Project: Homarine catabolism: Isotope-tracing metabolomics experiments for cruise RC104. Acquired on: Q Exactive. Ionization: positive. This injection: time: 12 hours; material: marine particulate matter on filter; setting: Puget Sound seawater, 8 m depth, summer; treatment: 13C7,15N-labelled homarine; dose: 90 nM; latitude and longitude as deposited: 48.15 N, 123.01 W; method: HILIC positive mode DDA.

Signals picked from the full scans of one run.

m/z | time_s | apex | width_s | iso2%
95.0495 | 1145 | 9.1e4 | 17 | -
82.5376 | 1152 | 1.1e5 | 125 | -
195.9743 | 1156 | 5.2e4 | 180 | -
95.0495 | 1164 | 1.0e5 | 13 | -
166.0461 | 1169 | 6.9e5 | 106 | -
175.1189 | 1172 | 1.2e5 | 38 | -
95.0496 | 1174 | 1.1e5 | 29 | -
195.9743 | 1174 | 5.5e4 | 52 | -
165.0639 | 1177 | 4.2e4 | 28 | -
165.0638 | 1187 | 4.1e4 | 13 | -
165.0638 | 1199 | 4.6e4 | 9 | -
198.0091 | 1203 | 4.2e4 | 16 | -
166.0712 | 1206 | 4.4e4 | 7 | -
166.0460 | 1208 | 7.0e5 | 28 | -
165.0639 | 1211 | 4.6e4 | 20 | -
95.0495 | 1215 | 1.2e5 | 25 | -
73.5324 | 1215 | 4.0e4 | 285 | -
166.0460 | 1218 | 6.7e5 | 37 | -
119.0397 | 1220 | 4.4e4 | 28 | -
95.0489 | 1222 | 9.6e4 | 6 | -
194.0845 | 1226 | 5.6e4 | 305 | -
195.9742 | 1226 | 4.7e4 | 21 | -
95.0495 | 1232 | 1.3e5 | 11 | -
95.0495 | 1239 | 1.4e5 | 13 | -
195.9742 | 1247 | 5.2e4 | 14 | -
165.0639 | 1247 | 4.3e4 | 27 | -
391.2837 | 1253 | 1.2e5 | 6 | -
165.0638 | 1259 | 4.1e4 | 7 | -
165.0639 | 1264 | 4.4e4 | 43 | -
95.0495 | 1269 | 1.3e5 | 34 | -
128.9535 | 1282 | 2.3e5 | 7 | -
391.2838 | 1282 | 1.3e5 | 5 | -
120.9724 | 1282 | 7.6e4 | 7 | -
186.9439 | 1282 | 6.0e4 | 5 | -
436.3418 | 1282 | 4.4e4 | 7 | -
221.0232 | 1282 | 4.4e4 | 495 | -
95.0495 | 1286 | 1.3e5 | 10 | -
180.0443 | 1292 | 2.9e5 | 187 | -
95.0495 | 1300 | 1.6e5 | 25 | -
128.9535 | 1307 | 8.0e4 | 5 | -
